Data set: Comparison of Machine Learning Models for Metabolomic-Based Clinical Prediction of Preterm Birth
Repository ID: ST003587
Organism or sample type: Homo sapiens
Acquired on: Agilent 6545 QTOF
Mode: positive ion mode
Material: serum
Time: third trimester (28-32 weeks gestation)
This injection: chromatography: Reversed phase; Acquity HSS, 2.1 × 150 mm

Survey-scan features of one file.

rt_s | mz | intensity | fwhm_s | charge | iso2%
70 | 172.058 | 1.8e3 | 7 | - | -
70 | 89.071 | 1.2e3 | 4 | - | -
70 | 209.059 | 1.6e3 | 7 | - | -
70 | 113.030 | 9.0e2 | 8 | - | -
70 | 119.016 | 5.5e2 | 6 | - | -
70 | 112.530 | 2.7e3 | 7 | - | -
70 | 158.048 | 9.8e2 | 7 | - | -
70 | 85.498 | 6.2e2 | 5 | - | -
71 | 188.000 | 1.1e3 | 7 | - | -
71 | 104.039 | 1.1e3 | 7 | - | -
71 | 156.036 | 2.6e3 | 8 | - | -
71 | 103.023 | 2.2e3 | 7 | - | -
71 | 238.013 | 1.8e3 | 7 | 1 | -
71 | 193.997 | 1.3e3 | 6 | - | -
71 | 112.990 | 1.1e3 | 6 | - | -
71 | 94.017 | 6.0e2 | 7 | - | -
71 | 120.014 | 5.9e2 | 8 | - | -
72 | 270.107 | 6.3e2 | 6 | - | -
73 | 113.963 | 2.9e3 | 6 | - | -
73 | 192.979 | 2.1e3 | 5 | - | -
73 | 215.069 | 1.4e3 | 4 | - | -
73 | 94.504 | 1.4e3 | 7 | - | -
73 | 147.030 | 8.4e2 | 7 | - | -
73 | 269.053 | 3.4e3 | 5 | - | -
73 | 72.937 | 1.7e3 | 6 | - | -
73 | 86.517 | 1.6e3 | 5 | - | -
73 | 158.962 | 1.0e3 | 3 | - | -
73 | 286.043 | 1.0e3 | 6 | - | -
73 | 132.003 | 9.4e2 | 4 | - | -
73 | 97.969 | 7.2e2 | 3 | - | -
73 | 157.083 | 6.9e2 | 7 | - | -
73 | 66.004 | 1.9e3 | 6 | - | -
73 | 136.048 | 9.4e2 | 3 | - | -
73 | 137.019 | 9.0e2 | 5 | - | -
73 | 199.108 | 8.9e2 | 2 | - | -
73 | 132.987 | 8.4e2 | 3 | - | -
73 | 191.971 | 7.3e2 | 4 | - | -
74 | 89.507 | 2.1e3 | 5 | - | -
74 | 313.079 | 1.4e3 | 6 | - | -
74 | 111.020 | 5.2e2 | 7 | - | -
74 | 214.068 | 3.6e3 | 8 | - | -
74 | 205.067 | 1.8e3 | 6 | - | -
74 | 219.083 | 1.7e3 | 8 | - | -
74 | 156.063 | 1.0e3 | 9 | - | -
74 | 140.031 | 7.0e2 | 4 | - | -
74 | 208.068 | 5.9e2 | 4 | - | -
74 | 196.042 | 5.6e2 | 1 | - | -
74 | 214.142 | 5.4e2 | 6 | - | -
74 | 126.025 | 5.3e2 | 9 | - | -
75 | 230.064 | 1.2e3 | 4 | - | -
75 | 203.139 | 9.6e2 | 4 | - | -
75 | 299.029 | 9.5e2 | 5 | - | -
75 | 287.650 | 8.6e2 | 4 | - | -
75 | 284.168 | 8.4e2 | 2 | - | -
75 | 251.043 | 7.3e2 | 5 | - | -
75 | 172.040 | 6.9e2 | 8 | - | -
75 | 303.030 | 6.1e2 | 5 | - | -
75 | 148.096 | 1.4e3 | 4 | - | -
75 | 154.085 | 1.4e3 | 7 | - | -
75 | 318.078 | 1.3e3 | 4 | - | -
75 | 166.085 | 1.2e3 | 5 | - | -
75 | 158.117 | 1.0e3 | 4 | - | -
75 | 152.031 | 9.3e2 | 5 | - | -
75 | 240.084 | 8.1e2 | 6 | - | -
75 | 206.138 | 7.5e2 | 3 | - | -
75 | 174.076 | 7.1e2 | 5 | - | -
75 | 339.138 | 7.0e2 | 3 | - | -
75 | 293.169 | 6.7e2 | 3 | - | -
75 | 155.081 | 6.7e2 | 5 | - | -
75 | 104.070 | 6.2e2 | 4 | - | -
75 | 388.228 | 5.8e2 | 3 | - | -
75 | 84.044 | 5.7e2 | 4 | - | -
75 | 308.132 | 5.3e2 | 4 | - | -
75 | 217.122 | 5.3e2 | 4 | - | -
75 | 186.112 | 2.6e3 | 4 | - | -
75 | 299.195 | 2.3e3 | 4 | 1 | -
75 | 174.113 | 1.9e3 | 5 | - | -
75 | 128.070 | 1.9e3 | 4 | - | -
75 | 204.063 | 1.8e3 | 3 | - | -
75 | 216.123 | 1.7e3 | 3 | - | -
75 | 246.097 | 1.6e3 | 3 | - | -
75 | 176.091 | 1.6e3 | 3 | - | -
75 | 216.097 | 1.6e3 | 3 | - | -
75 | 174.149 | 1.5e3 | 5 | - | -
75 | 226.107 | 1.4e3 | 5 | - | -
75 | 208.153 | 1.4e3 | 4 | - | -
75 | 156.076 | 1.3e3 | 3 | - | -
75 | 315.190 | 1.3e3 | 4 | 1 | -
75 | 110.059 | 1.3e3 | 6 | - | -
75 | 188.092 | 1.2e3 | 4 | - | -
75 | 217.097 | 1.1e3 | 4 | - | -
75 | 187.108 | 1.1e3 | 3 | - | -
75 | 248.112 | 1.1e3 | 3 | - | -
75 | 214.107 | 9.8e2 | 3 | - | -
75 | 310.146 | 9.7e2 | 3 | - | -
75 | 267.057 | 8.8e2 | 3 | - | -
75 | 337.146 | 8.2e2 | 6 | - | -
75 | 156.102 | 8.2e2 | 4 | - | -
75 | 231.046 | 7.8e2 | 4 | - | -
75 | 275.120 | 7.6e2 | 2 | - | -
75 | 190.052 | 6.5e2 | 4 | - | -
75 | 139.074 | 6.3e2 | 5 | - | -
75 | 292.138 | 6.0e2 | 3 | - | -
75 | 267.169 | 5.9e2 | 5 | - | -
75 | 245.070 | 5.7e2 | 3 | - | -
75 | 126.065 | 5.5e2 | 4 | - | -
75 | 95.024 | 5.4e2 | 6 | - | -
75 | 279.168 | 5.1e2 | 3 | - | -
76 | 202.107 | 3.8e3 | 3 | - | -
76 | 177.101 | 3.7e3 | 4 | 1 | -
76 | 147.043 | 3.4e3 | 3 | - | -
76 | 91.054 | 3.3e3 | 3 | - | -
76 | 188.128 | 3.1e3 | 4 | - | -
76 | 100.112 | 3.1e3 | 4 | - | -
76 | 95.049 | 2.7e3 | 3 | - | -
76 | 113.107 | 2.7e3 | 4 | - | -
76 | 89.071 | 2.5e3 | 6 | - | -
76 | 234.097 | 2.1e3 | 4 | - | -
76 | 104.052 | 2.0e3 | 4 | - | -
76 | 153.040 | 2.0e3 | 3 | - | -
76 | 259.128 | 1.7e3 | 3 | - | -
76 | 138.090 | 1.7e3 | 7 | - | -
76 | 102.127 | 1.5e3 | 3 | - | -
76 | 244.119 | 1.5e3 | 3 | - | -
76 | 234.132 | 1.5e3 | 4 | - | -
76 | 172.096 | 1.4e3 | 3 | - | -
76 | 191.021 | 1.2e3 | 6 | - | -
76 | 236.999 | 1.2e3 | 6 | - | -
76 | 153.064 | 1.1e3 | 7 | - | -
76 | 318.118 | 1.1e3 | 2 | - | -
76 | 307.184 | 1.0e3 | 2 | - | -
76 | 198.112 | 1.0e3 | 4 | - | -
76 | 242.101 | 1.0e3 | 5 | - | -
76 | 296.159 | 9.9e2 | 6 | - | -
76 | 246.133 | 9.1e2 | 4 | - | -
76 | 269.185 | 8.5e2 | 4 | - | -
76 | 269.086 | 8.4e2 | 3 | - | -
76 | 206.102 | 8.4e2 | 3 | - | -
76 | 114.054 | 8.4e2 | 4 | - | -
76 | 298.180 | 8.1e2 | 3 | - | -
76 | 236.112 | 7.8e2 | 3 | - | -
76 | 381.135 | 7.5e2 | 3 | - | -
76 | 175.117 | 7.4e2 | 6 | - | -
76 | 100.075 | 7.2e2 | 5 | - | -
76 | 366.113 | 6.9e2 | 3 | - | -
76 | 230.110 | 6.9e2 | 3 | - | -
76 | 305.083 | 6.8e2 | 3 | - | -
76 | 170.080 | 6.5e2 | 5 | - | -
76 | 146.117 | 6.4e2 | 10 | - | -
76 | 172.133 | 6.3e2 | 6 | - | -
76 | 224.089 | 6.1e2 | 4 | - | -
76 | 386.200 | 5.7e2 | 3 | - | -
76 | 473.246 | 5.7e2 | 4 | - | -
76 | 158.093 | 5.6e2 | 3 | - | -
76 | 293.242 | 5.5e2 | 3 | - | -
76 | 330.201 | 5.4e2 | 3 | - | -
76 | 288.147 | 5.3e2 | 4 | - | -
76 | 217.068 | 2.9e3 | 9 | - | -
76 | 124.086 | 2.9e3 | 6 | - | -
76 | 156.138 | 2.1e3 | 7 | - | -
76 | 204.122 | 1.6e3 | 7 | - | -
76 | 228.122 | 1.4e3 | 3 | - | -
76 | 326.122 | 1.2e3 | 3 | - | -
76 | 102.055 | 1.2e3 | 5 | - | -
76 | 110.071 | 1.2e3 | 6 | - | -
76 | 247.129 | 9.4e2 | 4 | - | -
76 | 113.034 | 9.1e2 | 3 | - | -
76 | 227.103 | 7.8e2 | 4 | - | -
76 | 200.123 | 7.3e2 | 3 | - | -
76 | 227.138 | 7.0e2 | 3 | - | -
76 | 201.123 | 6.6e2 | 4 | - | -
76 | 248.148 | 6.3e2 | 4 | - | -
76 | 400.216 | 6.2e2 | 3 | - | -
76 | 153.102 | 6.1e2 | 5 | - | -
76 | 250.127 | 6.0e2 | 4 | - | -
76 | 263.109 | 5.8e2 | 7 | - | -
76 | 323.028 | 5.4e2 | 6 | - | -
76 | 157.097 | 5.3e2 | 4 | - | -
76 | 146.081 | 5.3e2 | 6 | - | -
76 | 222.131 | 5.3e2 | 4 | - | -
76 | 159.112 | 5.1e2 | 6 | - | -
76 | 241.154 | 1.9e3 | 7 | 1 | -
76 | 144.101 | 1.6e3 | 5 | - | -
76 | 230.137 | 1.5e3 | 5 | - | -
76 | 305.120 | 1.3e3 | 7 | - | -
76 | 258.132 | 1.2e3 | 8 | - | -
76 | 119.036 | 1.2e3 | 7 | - | -
76 | 210.111 | 1.0e3 | 6 | - | -
76 | 268.138 | 9.3e2 | 3 | - | -
76 | 247.078 | 9.2e2 | 7 | - | -
76 | 152.069 | 9.1e2 | 6 | - | -
76 | 233.118 | 7.3e2 | 3 | - | -
76 | 194.618 | 6.1e2 | 4 | - | -
76 | 225.124 | 5.7e2 | 7 | - | -
76 | 282.094 | 5.6e2 | 5 | - | -
77 | 273.093 | 9.6e2 | 8 | - | -
77 | 184.058 | 9.3e2 | 6 | - | -
77 | 209.089 | 6.7e2 | 7 | - | -
77 | 143.117 | 5.8e2 | 8 | - | -
77 | 245.099 | 1.8e3 | 9 | - | -
77 | 196.096 | 1.4e3 | 7 | 1 | -
77 | 242.138 | 1.0e3 | 5 | - | -
77 | 365.140 | 8.2e2 | 5 | - | -
77 | 219.017 | 7.5e2 | 12 | - | -
77 | 254.100 | 7.2e2 | 7 | - | -
77 | 130.526 | 6.6e2 | 9 | - | -
77 | 243.137 | 6.5e2 | 4 | - | -
77 | 233.981 | 6.5e2 | 6 | - | -
77 | 229.068 | 2.7e3 | 12 | - | -
77 | 174.991 | 1.9e3 | 8 | - | -
77 | 213.036 | 1.9e3 | 4 | - | -
77 | 170.012 | 1.2e3 | 8 | - | -
78 | 221.032 | 3.3e3 | 9 | - | -
78 | 159.063 | 2.0e3 | 8 | - | -
78 | 200.090 | 1.7e3 | 8 | - | -
78 | 327.190 | 1.1e3 | 6 | - | -
78 | 165.013 | 7.5e2 | 7 | - | -
78 | 244.080 | 6.9e2 | 7 | - | -
78 | 162.017 | 6.7e2 | 9 | - | -
78 | 159.027 | 3.6e3 | 8 | 1 | -
78 | 224.127 | 1.3e3 | 6 | - | -
78 | 176.030 | 1.0e3 | 7 | - | -
78 | 143.032 | 1.0e3 | 9 | - | -
78 | 111.053 | 9.1e2 | 7 | - | -
78 | 233.099 | 8.5e2 | 8 | - | -
78 | 275.109 | 8.0e2 | 6 | - | -
79 | 154.047 | 3.1e3 | 7 | 1 | -
79 | 201.072 | 1.1e3 | 7 | - | -
79 | 235.997 | 5.4e2 | 11 | - | -
79 | 259.009 | 5.3e2 | 4 | - | -
79 | 193.973 | 1.4e3 | 6 | - | -
79 | 110.975 | 6.3e2 | 8 | - | -
80 | 244.993 | 3.1e3 | 11 | - | -
80 | 334.092 | 8.8e2 | 5 | - | -
80 | 111.020 | 5.4e2 | 8 | - | -
80 | 234.999 | 1.1e3 | 7 | - | -
80 | 357.007 | 7.7e2 | 6 | - | -
80 | 261.093 | 2.5e3 | 9 | - | -
80 | 228.084 | 1.7e3 | 8 | - | -
80 | 186.074 | 8.5e2 | 5 | - | -
80 | 240.122 | 6.5e2 | 8 | - | -
81 | 289.088 | 1.9e3 | 11 | - | -
81 | 320.157 | 3.4e3 | 9 | 1 | -
81 | 112.530 | 1.1e3 | 13 | - | -
82 | 337.040 | 1.6e3 | 12 | - | -
82 | 168.063 | 8.4e2 | 10 | - | -
83 | 215.088 | 1.8e3 | 9 | - | -
83 | 117.054 | 7.4e2 | 5 | - | -
83 | 259.024 | 7.0e2 | 11 | - | -
83 | 86.517 | 2.0e3 | 31 | - | -
84 | 215.052 | 3.4e3 | 10 | - | -
84 | 163.016 | 6.2e2 | 10 | - | -
84 | 243.083 | 2.3e3 | 21 | - | -
84 | 188.000 | 9.8e2 | 13 | - | -
85 | 94.504 | 9.2e2 | 11 | - | -
85 | 156.036 | 9.1e2 | 12 | - | -
85 | 97.969 | 7.8e2 | 86 | - | -
85 | 137.019 | 7.6e2 | 27 | - | -
86 | 191.971 | 6.5e2 | 10 | - | -
86 | 102.012 | 5.1e2 | 7 | - | -
86 | 66.004 | 1.4e3 | 46 | - | -
87 | 192.979 | 1.6e3 | 26 | - | -
87 | 286.044 | 5.9e2 | 24 | - | -
87 | 269.053 | 1.4e3 | 14 | - | -
89 | 182.985 | 1.1e3 | 98 | - | -
89 | 249.028 | 7.8e2 | 8 | - | -
90 | 250.104 | 1.3e3 | 7 | - | -
91 | 154.083 | 1.5e3 | 7 | - | -
92 | 216.054 | 9.1e2 | 8 | - | -
92 | 262.095 | 7.0e2 | 10 | - | -
93 | 176.066 | 3.2e3 | 6 | - | -
93 | 189.007 | 1.3e3 | 6 | - | -
93 | 102.127 | 1.1e3 | 14 | - | -
93 | 327.094 | 8.3e2 | 6 | - | -
93 | 235.048 | 1.7e3 | 5 | - | -
94 | 191.023 | 1.0e3 | 6 | - | -
94 | 152.031 | 8.2e2 | 6 | - | -
94 | 212.088 | 1.6e3 | 9 | - | -
94 | 163.047 | 1.3e3 | 6 | - | -
95 | 86.060 | 9.4e2 | 5 | - | -
95 | 100.075 | 6.2e2 | 7 | - | -
96 | 260.112 | 1.8e3 | 6 | - | -
96 | 175.047 | 2.9e3 | 6 | - | -
96 | 109.076 | 2.6e3 | 5 | - | -
97 | 136.075 | 1.0e3 | 10 | - | -
97 | 258.133 | 5.6e2 | 14 | - | -
97 | 165.055 | 5.4e2 | 9 | - | -
98 | 167.079 | 6.3e2 | 6 | - | -
99 | 245.099 | 1.0e3 | 11 | - | -
99 | 225.123 | 9.5e2 | 7 | - | -
99 | 200.060 | 8.9e2 | 7 | - | -
99 | 247.105 | 6.3e2 | 8 | - | -
99 | 156.064 | 5.3e2 | 8 | - | -
100 | 164.107 | 5.3e2 | 11 | - | -
100 | 141.052 | 5.3e2 | 8 | - | -
100 | 241.068 | 1.1e3 | 7 | - | -
101 | 289.088 | 3.9e3 | 9 | 1 | -
101 | 193.997 | 1.6e3 | 55 | - | -
101 | 150.052 | 1.3e3 | 11 | - | -
101 | 153.065 | 1.2e3 | 7 | - | -
101 | 189.073 | 3.0e3 | 10 | - | -
101 | 204.123 | 3.0e3 | 6 | - | -
102 | 200.127 | 8.8e2 | 6 | - | -
102 | 187.057 | 1.9e3 | 6 | - | -
103 | 185.078 | 1.9e3 | 5 | - | -
103 | 88.076 | 1.5e3 | 5 | - | -
103 | 98.025 | 8.9e2 | 4 | - | -
103 | 146.117 | 7.7e2 | 5 | - | -
104 | 171.062 | 3.1e3 | 4 | - | -
104 | 175.059 | 1.8e3 | 6 | - | -
104 | 198.989 | 5.2e2 | 12 | - | -
104 | 162.036 | 1.1e3 | 6 | - | -
104 | 237.034 | 9.2e2 | 7 | - | -
104 | 88.932 | 8.6e2 | 92 | - | -
104 | 165.062 | 8.1e2 | 4 | - | -
105 | 96.044 | 7.9e2 | 4 | - | -
105 | 168.063 | 2.6e3 | 6 | - | -
105 | 213.073 | 2.4e3 | 5 | 1 | -
105 | 152.069 | 1.9e3 | 11 | - | -
105 | 233.099 | 2.1e3 | 6 | - | -
105 | 212.089 | 1.1e3 | 5 | - | -
105 | 261.093 | 1.0e3 | 9 | - | -
105 | 238.104 | 7.2e2 | 5 | - | -
106 | 184.058 | 6.0e2 | 8 | - | -
106 | 217.097 | 1.3e3 | 26 | - | -
106 | 344.132 | 8.7e2 | 7 | - | -
106 | 170.078 | 6.2e2 | 7 | - | -
106 | 314.119 | 6.0e2 | 2 | - | -
107 | 219.053 | 8.9e2 | 5 | - | -
107 | 97.065 | 5.2e2 | 8 | - | -
107 | 203.139 | 3.0e3 | 6 | - | -
107 | 327.094 | 6.7e2 | 6 | - | -
108 | 275.047 | 1.7e3 | 4 | - | -
108 | 133.051 | 1.4e3 | 5 | - | -
108 | 143.001 | 7.7e2 | 5 | - | -
108 | 69.515 | 6.8e2 | 5 | - | -
108 | 107.541 | 5.7e2 | 6 | - | -
108 | 521.087 | 5.3e2 | 2 | - | -
108 | 205.997 | 5.1e2 | 5 | - | -
108 | 113.963 | 3.3e3 | 77 | - | -
108 | 131.001 | 2.7e3 | 8 | - | -
108 | 269.030 | 2.5e3 | 4 | - | -
108 | 247.048 | 2.2e3 | 4 | - | -
108 | 395.058 | 2.0e3 | 3 | - | -
108 | 115.075 | 1.2e3 | 6 | - | -
108 | 293.053 | 1.2e3 | 4 | - | -
108 | 109.023 | 1.1e3 | 5 | - | -
108 | 217.038 | 9.9e2 | 5 | - | -
108 | 56.964 | 8.8e2 | 5 | - | -
108 | 210.988 | 7.9e2 | 7 | - | -
108 | 132.043 | 7.5e2 | 5 | - | -
108 | 281.053 | 6.8e2 | 5 | - | -
108 | 118.028 | 6.2e2 | 4 | - | -
108 | 373.076 | 5.9e2 | 2 | - | -
108 | 225.054 | 5.9e2 | 6 | - | -
108 | 262.013 | 5.6e2 | 3 | - | -
108 | 351.095 | 5.4e2 | 4 | - | -
108 | 104.026 | 5.2e2 | 6 | - | -
108 | 361.077 | 1.9e3 | 5 | - | -
108 | 216.123 | 1.4e3 | 8 | - | -
108 | 69.033 | 1.1e3 | 5 | - | -
108 | 181.989 | 9.4e2 | 6 | - | -
108 | 339.096 | 6.7e2 | 4 | - | -
109 | 166.017 | 1.7e3 | 5 | - | -
109 | 97.991 | 1.4e3 | 5 | - | -
109 | 282.190 | 1.1e3 | 6 | - | -
109 | 184.028 | 1.7e3 | 5 | - | -
109 | 190.045 | 1.2e3 | 7 | - | -
109 | 89.059 | 7.0e2 | 7 | - | -
109 | 320.025 | 6.0e2 | 7 | - | -
109 | 337.016 | 5.2e2 | 3 | - | -
109 | 299.107 | 1.6e3 | 5 | - | -
109 | 419.118 | 7.1e2 | 5 | - | -
110 | 303.035 | 1.1e3 | 8 | - | -
110 | 190.107 | 6.3e2 | 6 | - | -
110 | 201.073 | 1.7e3 | 8 | - | -
110 | 252.038 | 1.6e3 | 6 | - | -
110 | 284.111 | 7.1e2 | 16 | - | -
110 | 169.057 | 5.8e2 | 7 | - | -
111 | 141.049 | 1.5e3 | 5 | - | -
111 | 170.071 | 7.9e2 | 3 | - | -
111 | 189.050 | 1.1e3 | 7 | - | -
111 | 95.527 | 5.3e2 | 6 | - | -
111 | 168.122 | 1.1e3 | 6 | - | -
111 | 236.051 | 9.2e2 | 7 | - | -
113 | 125.068 | 1.4e3 | 5 | - | -
113 | 103.086 | 1.4e3 | 5 | - | -
113 | 255.083 | 5.8e2 | 9 | - | -
114 | 275.109 | 1.3e3 | 12 | - | -
114 | 293.146 | 1.2e3 | 7 | - | -
114 | 133.033 | 2.7e3 | 4 | - | -
114 | 219.017 | 1.9e3 | 5 | - | -
114 | 107.523 | 1.7e3 | 5 | - | -
115 | 259.078 | 2.1e3 | 13 | - | -
115 | 223.105 | 1.6e3 | 6 | - | -
115 | 87.009 | 1.1e3 | 6 | - | -
115 | 137.998 | 1.1e3 | 5 | - | -
115 | 227.052 | 6.2e2 | 9 | - | -
115 | 116.016 | 3.3e3 | 5 | 1 | -
115 | 188.060 | 6.9e2 | 5 | - | -
